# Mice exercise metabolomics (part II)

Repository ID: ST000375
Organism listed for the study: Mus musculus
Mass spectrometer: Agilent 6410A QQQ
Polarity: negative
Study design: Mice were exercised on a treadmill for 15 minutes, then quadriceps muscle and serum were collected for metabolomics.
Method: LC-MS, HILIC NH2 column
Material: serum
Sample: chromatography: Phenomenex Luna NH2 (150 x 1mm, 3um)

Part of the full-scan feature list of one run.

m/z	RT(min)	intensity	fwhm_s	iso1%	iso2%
96.972	15.46	1.7e3	7	-	-
176.897	15.46	7.9e2	27	-	-
176.047	15.48	1.3e3	37	-	-
174.957	15.48	1.2e3	79	-	-
314.909	15.48	1.1e3	10	-	-
297.824	15.48	7.6e2	10	-	-
339.034	15.50	8.8e2	8	-	-
503.274	15.51	9.5e2	9	-	-
290.907	15.51	8.9e2	13	-	-
396.865	15.51	8.9e2	34	-	-
1031.979	15.51	8.0e2	18	-	-
365.888	15.51	7.7e2	8	-	-
635.358	15.65	9.7e2	43	-	-
283.268	15.66	1.8e3	25	-	-
268.906	15.66	1.5e3	24	-	-
461.272	15.66	8.9e2	27	-	-
337.902	15.66	7.7e2	25	-	-
540.055	15.68	9.8e2	26	-	-
311.912	15.68	9.5e2	7	-	-
195.035	15.68	8.5e2	11	-	-
347.140	15.68	8.4e2	5	-	-
176.900	15.68	8.2e2	6	-	-
270.941	15.68	7.7e2	10	-	-
257.928	15.70	7.4e2	5	-	-
249.038	15.71	2.1e3	20	-	-
116.933	15.71	7.8e2	13	-	-
250.984	15.71	7.6e2	10	-	-
198.958	15.71	7.2e2	8	-	-
292.895	15.73	2.3e3	23	-	-
261.060	15.73	1.2e3	13	-	-
159.847	15.73	1.1e3	9	-	-
289.914	15.73	9.6e2	12	-	-
297.828	15.73	8.3e2	10	-	-
287.149	15.73	8.1e2	8	-	-
293.891	15.73	8.0e2	19	-	-
157.128	15.75	1.7e3	10	-	-
196.908	15.75	1.5e3	25	-	-
388.974	15.75	1.3e3	10	-	-
174.960	15.75	1.2e3	23	-	-
173.960	15.75	1.1e3	21	-	-
